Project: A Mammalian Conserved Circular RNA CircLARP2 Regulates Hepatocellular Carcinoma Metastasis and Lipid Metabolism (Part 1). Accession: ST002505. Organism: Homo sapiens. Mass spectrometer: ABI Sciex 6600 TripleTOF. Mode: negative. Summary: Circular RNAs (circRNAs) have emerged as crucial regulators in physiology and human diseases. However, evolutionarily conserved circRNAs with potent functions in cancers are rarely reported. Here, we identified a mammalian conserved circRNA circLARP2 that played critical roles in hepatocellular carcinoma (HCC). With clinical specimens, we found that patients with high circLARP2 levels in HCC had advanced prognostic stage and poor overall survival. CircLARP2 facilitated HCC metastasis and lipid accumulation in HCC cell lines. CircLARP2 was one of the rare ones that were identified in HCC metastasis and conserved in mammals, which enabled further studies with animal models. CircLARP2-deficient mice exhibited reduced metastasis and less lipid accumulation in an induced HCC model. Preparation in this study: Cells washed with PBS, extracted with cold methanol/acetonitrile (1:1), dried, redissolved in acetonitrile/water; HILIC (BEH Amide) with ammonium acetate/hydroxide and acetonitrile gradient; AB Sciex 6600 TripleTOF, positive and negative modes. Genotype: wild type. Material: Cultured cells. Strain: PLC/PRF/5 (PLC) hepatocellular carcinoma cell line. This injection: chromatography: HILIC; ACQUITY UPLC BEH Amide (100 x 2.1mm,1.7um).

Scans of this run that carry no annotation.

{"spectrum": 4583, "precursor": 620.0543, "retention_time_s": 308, "mass": [128.035,210.038,232.018,292.039,314.021,374.048,396.024], "intensity": [0.07,1.00,0.09,0.16,0.47,0.07,0.20]}

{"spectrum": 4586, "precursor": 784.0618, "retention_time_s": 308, "mass": [210.036,292.039,305.022,314.021,374.046,387.021,396.027,456.046,478.029,538.049,560.031,642.033], "intensity": [0.31,0.15,0.08,0.29,0.35,0.04,0.67,0.25,1.00,0.05,0.71,0.13]}

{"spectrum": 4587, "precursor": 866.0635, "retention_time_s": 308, "mass": [210.040,292.037,314.026,374.046,396.024,456.046,478.026,538.052,560.028,642.033,724.043], "intensity": [0.11,0.08,0.16,0.17,0.34,0.17,0.88,0.11,1.00,0.95,0.22]}

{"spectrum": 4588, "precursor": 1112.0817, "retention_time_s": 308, "mass": [210.036,314.026,374.046,396.024,478.026,560.018,642.029,715.049,724.031,806.042,888.041,889.046,970.047,1052.057], "intensity": [0.04,0.06,0.06,0.06,0.21,0.18,0.23,0.05,0.59,0.44,1.00,0.07,0.39,0.26]}

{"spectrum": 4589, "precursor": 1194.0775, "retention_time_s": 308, "mass": [478.029,560.031,642.029,724.031,806.042,888.045,889.042,970.051,971.027,971.071,1052.052,1134.036], "intensity": [0.05,0.09,0.10,0.16,0.47,0.31,0.05,1.00,0.07,0.04,0.37,0.42]}

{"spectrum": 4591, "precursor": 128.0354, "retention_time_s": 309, "mass": [41.002,45.995,82.034], "intensity": [0.50,1.00,1.00]}

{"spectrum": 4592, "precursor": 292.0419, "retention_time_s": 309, "mass": [128.035], "intensity": [1.00]}

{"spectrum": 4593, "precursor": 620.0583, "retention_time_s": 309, "mass": [128.035,141.017,210.040,232.018,292.042,314.025,374.040,396.026], "intensity": [0.19,0.05,1.00,0.10,0.15,0.43,0.10,0.15]}

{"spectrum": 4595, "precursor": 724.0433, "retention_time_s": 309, "mass": [210.038,232.022,292.044,314.023,374.040,396.026,478.029,560.024], "intensity": [0.18,0.16,0.07,1.00,0.07,0.95,0.68,0.12]}

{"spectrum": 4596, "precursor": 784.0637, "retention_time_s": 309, "mass": [210.036,292.042,305.025,314.025,374.043,396.026,456.042,478.029,538.048,560.031,642.039], "intensity": [0.20,0.19,0.09,0.37,0.24,0.75,0.34,1.00,0.05,0.80,0.16]}

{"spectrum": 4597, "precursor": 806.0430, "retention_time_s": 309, "mass": [210.036,232.018,292.049,314.025,374.045,396.026,456.042,478.032,479.031,560.031,561.003,642.021], "intensity": [0.06,0.04,0.07,0.39,0.09,0.48,0.08,1.00,0.04,0.71,0.05,0.15]}

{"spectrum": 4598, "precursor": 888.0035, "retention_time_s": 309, "mass": [314.025,396.029,478.029,560.031,561.032,642.032,724.053], "intensity": [0.23,0.40,0.76,1.00,0.04,0.59,0.15]}

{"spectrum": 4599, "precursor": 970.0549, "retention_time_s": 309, "mass": [314.020,396.023,478.032,560.024,642.036,724.031,806.033,888.028], "intensity": [0.05,0.09,0.21,0.42,1.00,0.51,0.23,0.04]}

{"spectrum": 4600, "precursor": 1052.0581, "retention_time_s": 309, "mass": [396.021,478.026,560.038,642.036,643.051,724.046,806.029,888.045,970.055], "intensity": [0.06,0.15,0.36,0.64,0.05,1.00,0.57,0.30,0.09]}

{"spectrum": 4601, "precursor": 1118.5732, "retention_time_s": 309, "mass": [141.017,305.020,387.024,469.030,551.043,560.034,633.021,642.039,715.041,716.049,724.038,797.035,806.053,879.052,888.028,888.082,961.017,961.052,970.038,1043.010,1043.056,1052.051], "intensity": [0.26,0.70,0.90,1.00,0.75,0.26,0.85,0.60,0.84,0.26,0.80,0.79,0.81,0.40,0.89,0.43,0.26,0.81,0.83,0.30,0.26,0.93]}

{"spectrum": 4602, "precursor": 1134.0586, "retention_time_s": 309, "mass": [141.017,305.020,387.021,469.027,478.029,551.030,560.031,633.013,642.032,715.045,724.034,725.018,725.033,806.045,807.035,888.040,889.042,889.075,961.048,970.038,971.049,1052.028], "intensity": [0.04,0.04,0.05,0.10,0.05,0.05,0.13,0.07,0.60,0.05,0.43,0.05,0.04,1.00,0.07,0.71,0.05,0.05,0.04,0.90,0.15,0.14]}

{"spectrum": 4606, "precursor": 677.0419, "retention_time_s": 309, "mass": [141.017,185.004,185.019,210.042,223.017,267.030,267.090,289.002,292.037,305.027,306.032,338.982,349.010,349.026,371.005,420.990,431.030,453.002,453.029,502.963,502.988,503.014], "intensity": [0.51,0.05,0.33,0.10,0.10,1.00,0.05,0.19,0.05,0.15,0.05,0.72,0.10,0.33,0.36,0.83,0.15,0.10,0.10,0.15,0.24,0.10]}

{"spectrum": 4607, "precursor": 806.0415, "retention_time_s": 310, "mass": [232.018,314.025,396.026,478.029,479.025,560.038,642.032], "intensity": [0.05,0.41,0.51,1.00,0.06,0.87,0.25]}

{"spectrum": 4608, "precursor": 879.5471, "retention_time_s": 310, "mass": [141.015,223.021,305.022,306.027,387.026,388.028,469.024,470.029,551.033,552.036,633.031,634.032], "intensity": [0.19,0.15,0.63,0.09,1.00,0.31,0.59,0.25,0.34,0.20,0.12,0.09]}

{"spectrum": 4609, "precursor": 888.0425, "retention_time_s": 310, "mass": [141.015,223.021,305.022,306.019,314.023,387.021,388.025,396.023,469.021,470.020,478.023,551.026,552.036,560.031,633.045,634.039,642.043,724.038], "intensity": [0.13,0.10,0.43,0.10,0.10,0.52,0.18,0.32,0.30,0.13,0.64,0.22,0.20,1.00,0.09,0.10,0.62,0.25]}

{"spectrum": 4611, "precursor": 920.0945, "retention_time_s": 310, "mass": [141.017,223.019,305.022,306.032,387.021,388.022,410.979,469.030,470.029,492.983,551.033,552.033,574.997,633.035,634.043,657.001,715.034,716.049,739.000,797.039,798.059,879.044], "intensity": [0.29,0.31,0.76,0.04,1.00,0.11,0.07,0.97,0.06,0.05,0.82,0.14,0.07,0.77,0.09,0.06,0.61,0.08,0.05,0.34,0.06,0.19]}

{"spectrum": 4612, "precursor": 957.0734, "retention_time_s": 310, "mass": [141.015,223.017,305.017,306.022,387.024,388.031,469.027,470.029,548.022,551.039,552.023,569.015,569.049,574.980,630.037,633.031,651.014,657.008,715.023,733.027,797.023,815.050], "intensity": [0.36,0.25,0.41,0.06,1.00,0.10,0.60,0.10,0.06,0.52,0.10,0.06,0.06,0.06,0.06,0.57,0.13,0.10,0.17,0.24,0.16,0.10]}

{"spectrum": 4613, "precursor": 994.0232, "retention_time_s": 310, "mass": [141.018,305.025,387.018,388.022,469.024,501.987,551.020,553.020,583.974,584.001,633.017,633.052,665.967,665.999,667.001,715.064,747.973,748.023,749.004,829.997,831.013,911.967], "intensity": [0.16,0.22,0.11,0.11,0.16,0.11,0.11,0.11,0.11,0.11,0.22,0.11,0.11,0.16,0.11,0.11,0.21,0.39,0.16,1.00,0.16,0.27]}

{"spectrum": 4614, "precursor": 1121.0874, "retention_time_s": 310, "mass": [141.017,223.019,305.025,387.018,388.019,388.036,469.030,551.030,633.017,715.038,715.060,716.019,724.027,797.039,815.066,879.040,897.041,958.066,961.052,979.065,1061.058,1061.085], "intensity": [0.55,0.22,0.44,0.44,0.22,0.22,0.86,0.58,0.33,0.44,0.33,0.33,0.33,0.44,0.33,0.44,1.00,0.33,0.33,0.44,0.68,0.33]}

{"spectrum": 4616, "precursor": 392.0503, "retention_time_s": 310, "mass": [74.028,116.041,146.050], "intensity": [0.10,0.22,1.00]}

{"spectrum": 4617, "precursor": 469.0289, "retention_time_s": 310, "mass": [59.014,141.025,223.019], "intensity": [0.32,1.00,0.16]}

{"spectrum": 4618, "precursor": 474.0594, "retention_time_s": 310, "mass": [59.013,141.020,146.048,223.019,228.050], "intensity": [0.05,1.00,0.16,0.07,0.06]}

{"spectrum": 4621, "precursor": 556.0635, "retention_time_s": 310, "mass": [141.017,146.047,223.019,228.048,305.025], "intensity": [1.00,0.11,0.28,0.13,0.13]}

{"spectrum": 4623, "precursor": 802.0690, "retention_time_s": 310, "mass": [141.017,223.021,305.022,310.057,387.024,392.057,414.033,469.028,474.053,551.033,578.044], "intensity": [0.17,0.19,1.00,0.04,0.78,0.05,0.07,0.38,0.07,0.14,0.06]}

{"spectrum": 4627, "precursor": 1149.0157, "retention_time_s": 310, "mass": [141.019,223.019,305.025,387.024,469.015,551.027,633.032,657.001,715.034,739.001,797.051,821.007,822.010,879.057,903.006,904.016,985.006,986.007,1067.013,1149.019], "intensity": [0.04,0.05,0.13,0.24,0.31,0.57,0.60,0.13,0.71,0.22,0.22,0.73,0.08,0.09,0.88,0.09,1.00,0.08,0.29,0.05]}
